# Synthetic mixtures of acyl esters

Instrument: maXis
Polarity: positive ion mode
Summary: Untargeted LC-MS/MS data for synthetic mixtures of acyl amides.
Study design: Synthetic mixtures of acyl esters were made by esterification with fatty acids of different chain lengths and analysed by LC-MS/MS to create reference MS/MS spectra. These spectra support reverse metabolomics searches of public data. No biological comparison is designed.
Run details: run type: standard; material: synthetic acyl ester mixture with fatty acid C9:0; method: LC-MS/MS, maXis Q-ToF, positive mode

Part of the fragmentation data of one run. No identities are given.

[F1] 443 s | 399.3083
s (>33%) | 399.3087
w (<8%) | 397.2886; 269.1349; 235.1346; 270.1391

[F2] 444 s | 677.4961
s (>33%) | 677.4954
m (8-33%) | 265.1418; 549.4131; 675.5147; 435.3425
w (<8%) | 266.1444; 563.4224; 517.3854; 550.4172; 519.3597; 436.3492; 197.0804; 251.1268; 335.2144; 564.4412

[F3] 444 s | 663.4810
s (>33%) | 663.4747
m (8-33%) | 505.3541; 307.1902
w (<8%) | 391.2774; 661.4967; 506.3500; 355.2623; 493.3504; 661.4363; 507.3620; 297.1361; 285.1291; 251.1253; 321.2018; 379.2798; 293.1114; 337.2277; 165.0516; 447.3414

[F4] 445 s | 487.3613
s (>33%) | 487.3600
w (<8%) | 159.1374; 485.2464; 237.2200; 485.3098; 295.1541

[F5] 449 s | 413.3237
s (>33%) | 413.3239
w (<8%) | 209.0781; 223.0941

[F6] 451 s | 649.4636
s (>33%) | 649.4564
m (8-33%) | 265.1399; 647.4481
w (<8%) | 646.4969; 521.3884; 285.1282; 266.1455; 429.2933; 489.3843; 329.1584; 451.3359; 490.4024; 195.1002; 522.3784; 237.1087

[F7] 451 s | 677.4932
s (>33%) | 677.4938
m (8-33%) | 465.3153; 391.2795; 523.3952
w (<8%) | 251.1238; 548.4050; 675.4965; 377.2669; 547.3980; 563.4262; 309.2039; 519.4099; 524.3882; 413.3384; 392.2943; 335.2163; 378.2669; 209.0781; 393.2836

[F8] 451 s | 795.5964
s (>33%) | 795.5960
w (<8%) | 793.5730

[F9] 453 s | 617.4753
s (>33%) | 617.4749; 459.3445
m (8-33%) | 460.3494
w (<8%) | 461.3612; 323.2176; 540.0042; 477.9885; 295.1878; 558.0140; 455.9868; 151.1114; 615.5270; 263.2367; 615.4852; 615.4449; 462.3648; 251.1317; 431.2991; 415.9712; 181.0848; 324.2259; 393.9741; 369.1938; 459.2845; 615.3799; 197.0764

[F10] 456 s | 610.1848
s (>33%) | 355.0708; 299.0619; 239.0957; 285.0106; 356.0726
m (8-33%) | 221.0852; 357.0678; 149.0442; 607.4811; 400.9830; 418.9953; 415.0371; 281.0522; 267.0008; 167.0557; 300.0638; 286.0130; 344.9769; 147.0651
w (<8%) | 225.0441; 240.0956; 222.0853; 419.9941; 287.0096; 416.0383; 241.0923; 608.4841; 267.9970

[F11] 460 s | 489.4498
s (>33%) | 487.3598
m (8-33%) | 331.3201; 289.2754
w (<8%) | 332.3205; 489.4504; 209.0836; 288.2657; 290.2758; 165.1469

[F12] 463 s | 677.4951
s (>33%) | 519.4021; 519.3678; 675.4741; 409.2571; 663.4573

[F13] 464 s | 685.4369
s (>33%) | 685.4365
w (<8%) | 553.3293

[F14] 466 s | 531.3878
s (>33%) | 531.3878
w (<8%) | 345.2757; 282.3359; 359.2986; 529.3754; 209.0785

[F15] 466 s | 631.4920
s (>33%) | 631.4920
m (8-33%) | 473.3593; 474.3646; 337.2352
w (<8%) | 295.1895; 461.3618; 323.2199; 338.2372; 430.3013; 475.3621; 577.4449; 629.5358; 263.2406; 429.2898; 245.2352; 462.3579; 296.1867; 303.2278; 203.0977

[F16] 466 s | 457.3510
s (>33%) | 457.3505
w (<8%) | 237.1086; 255.1230

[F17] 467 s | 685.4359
s (>33%) | 685.4358

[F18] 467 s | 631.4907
s (>33%) | 631.4912; 473.3607
m (8-33%) | 474.3651; 337.2357
w (<8%) | 461.3629; 475.3690; 295.1890; 462.3627; 309.2094; 430.3033

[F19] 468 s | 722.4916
s (>33%) | 685.4366; 551.3279; 607.3902
m (8-33%) | 495.2651; 663.4548; 686.4401; 439.2039; 552.3336; 608.3967; 664.4566; 496.2731
w (<8%) | 665.4722; 553.3334; 722.4982; 720.5298; 609.4016; 237.1076; 719.5362; 209.0775; 383.1674; 179.1088; 307.1541; 377.1967; 551.2641; 605.5126

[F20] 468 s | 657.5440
s (>33%) | 657.5434; 461.3610; 501.3917
m (8-33%) | 321.2414; 462.3638; 591.4591; 502.3871
w (<8%) | 655.5612; 303.2288; 592.4619; 322.2499; 359.2991; 313.1642; 654.4005; 654.5359; 195.1046; 655.5201; 209.0843; 329.1574; 263.2377; 503.4276; 321.1962; 196.1006

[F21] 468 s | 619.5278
s (>33%) | 539.9996; 295.1896; 477.9864; 617.4750; 393.9688; 558.0254; 617.4254; 461.3587; 475.9960; 415.9687
m (8-33%) | 295.1523; 455.9956; 375.2450; 616.3855; 323.1482; 617.3696

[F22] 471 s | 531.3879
s (>33%) | 531.3883
w (<8%) | 529.3824; 197.0797; 209.0781; 237.1104; 363.1699; 305.1393; 180.1080; 311.1443

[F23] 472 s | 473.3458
s (>33%) | 473.3460
w (<8%) | 471.3270

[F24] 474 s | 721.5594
s (>33%) | 721.5607
m (8-33%) | 719.5434
w (<8%) | 683.5212; 663.4531; 561.4084; 607.3945; 718.6155; 495.2596; 685.4376; 718.5530; 535.4046; 551.3324; 392.2852; 237.1112; 684.5376

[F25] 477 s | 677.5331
s (>33%) | 677.5327
w (<8%) | 675.4765; 329.1555; 674.5294

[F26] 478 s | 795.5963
s (>33%) | 795.5956; 637.4642
m (8-33%) | 638.4693
w (<8%) | 311.1469; 639.4795; 217.1051; 333.1688; 793.4157; 253.1403; 209.0730; 409.1819

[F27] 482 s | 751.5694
s (>33%) | 751.5704; 593.4385
m (8-33%) | 594.4457
w (<8%) | 748.5766; 749.5976; 595.4333; 748.6572; 749.5324; 455.2248; 381.1959; 323.1497

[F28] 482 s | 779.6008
s (>33%) | 779.6002
m (8-33%) | 621.4672
w (<8%) | 622.4767; 777.5849; 623.4814; 255.1216

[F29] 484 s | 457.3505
s (>33%) | 457.3501
w (<8%) | 455.2199

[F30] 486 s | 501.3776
s (>33%) | 501.3748
w (<8%) | 237.1073; 195.0984

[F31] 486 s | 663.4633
s (>33%) | 663.4673; 507.4019; 661.5363
m (8-33%) | 379.2812; 495.2662; 508.4060
w (<8%) | 661.4424; 661.3864; 551.3240; 380.2875; 660.5637; 267.1209

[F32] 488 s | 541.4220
s (>33%) | 203.1021; 541.4196
m (8-33%) | 383.2919
w (<8%) | 181.0860; 204.1049; 177.0880; 237.1094; 539.3073; 251.1208; 223.0929; 197.0815; 293.1564; 239.0871; 265.1019

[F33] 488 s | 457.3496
s (>33%) | 457.3518
w (<8%) | 269.1371; 325.1656; 178.0967; 281.1336; 329.1545

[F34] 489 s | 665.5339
s (>33%) | 663.4675; 665.5333; 507.4016
m (8-33%) | 508.4076; 307.1561
w (<8%) | 495.2659; 323.1470; 509.4053; 551.3345; 439.2003

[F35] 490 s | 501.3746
s (>33%) | 501.3746
w (<8%) | 255.1215; 237.1082; 183.0618; 181.0846

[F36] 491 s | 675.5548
s (>33%) | 675.5541
w (<8%) | 197.0802; 195.0995; 672.5336

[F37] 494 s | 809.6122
s (>33%) | 809.6110
m (8-33%) | 651.4846; 652.4808
w (<8%) | 491.4125; 653.4869; 651.4149

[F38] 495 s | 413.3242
s (>33%) | 413.3226
w (<8%) | 237.1080; 235.1286; 209.0787; 223.0921

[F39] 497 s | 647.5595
s (>33%) | 647.5569; 645.5410; 323.2564
w (<8%) | 324.2617; 644.6039; 645.3942; 321.2346; 329.1588; 255.1236; 644.5332; 605.5027; 311.1454; 325.2648; 279.2003; 297.1309

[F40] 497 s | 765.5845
s (>33%) | 765.5850; 607.4548
m (8-33%) | 608.4578
w (<8%) | 609.4655; 762.5918; 610.4586; 209.0804; 763.6041; 763.5541

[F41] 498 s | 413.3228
s (>33%) | 413.3264
m (8-33%) | 209.0770
w (<8%) | 183.0640; 223.0911

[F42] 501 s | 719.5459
s (>33%) | 719.5471; 717.6025
m (8-33%) | 447.3522; 563.4330; 564.4235; 561.4164; 573.4849
w (<8%) | 295.1890; 435.3521; 409.2257; 717.5015; 409.2587; 551.3315; 251.1252; 662.2913; 181.0838; 335.1862

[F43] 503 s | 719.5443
s (>33%) | 719.5502; 563.4249; 717.5978
m (8-33%) | 447.3460; 409.2536; 561.4171; 564.4326; 451.2039
w (<8%) | 565.4338; 251.1306; 223.0916; 683.5120; 410.2647; 573.4828; 563.3686; 716.5473

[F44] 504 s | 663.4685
s (>33%) | 661.5398; 663.4669
m (8-33%) | 503.4109
w (<8%) | 337.2415; 661.4442; 660.5297; 619.4819; 181.0824; 661.3734; 439.2059

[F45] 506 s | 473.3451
s (>33%) | 473.3451
w (<8%) | 471.3305; 209.0791; 471.2227; 267.1183; 193.0808

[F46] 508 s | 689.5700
s (>33%) | 689.5691
w (<8%) | 686.4372; 352.3578; 619.4953; 687.5524; 369.1905; 329.1524

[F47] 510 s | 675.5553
s (>33%) | 673.5374; 675.5505
m (8-33%) | 351.2531; 515.4054; 463.3765; 517.4227; 337.2358; 516.4084
w (<8%) | 352.2546; 518.4191; 464.3779; 461.3582; 305.2473; 345.2769

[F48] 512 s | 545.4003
s (>33%) | 545.3983
w (<8%) | 543.3925; 197.0813; 209.0795

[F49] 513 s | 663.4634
s (>33%) | 663.4630; 661.5697
m (8-33%) | 352.3592; 660.5552; 323.2589
w (<8%) | 661.4454; 661.4828; 279.1527; 209.0730; 661.4124; 251.1260; 327.2234

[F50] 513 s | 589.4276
s (>33%) | 589.4281
w (<8%) | 587.3958

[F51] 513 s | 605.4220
s (>33%) | 605.4224
w (<8%) | 603.4240; 603.4897; 221.1130; 181.0835; 267.1214; 209.0817
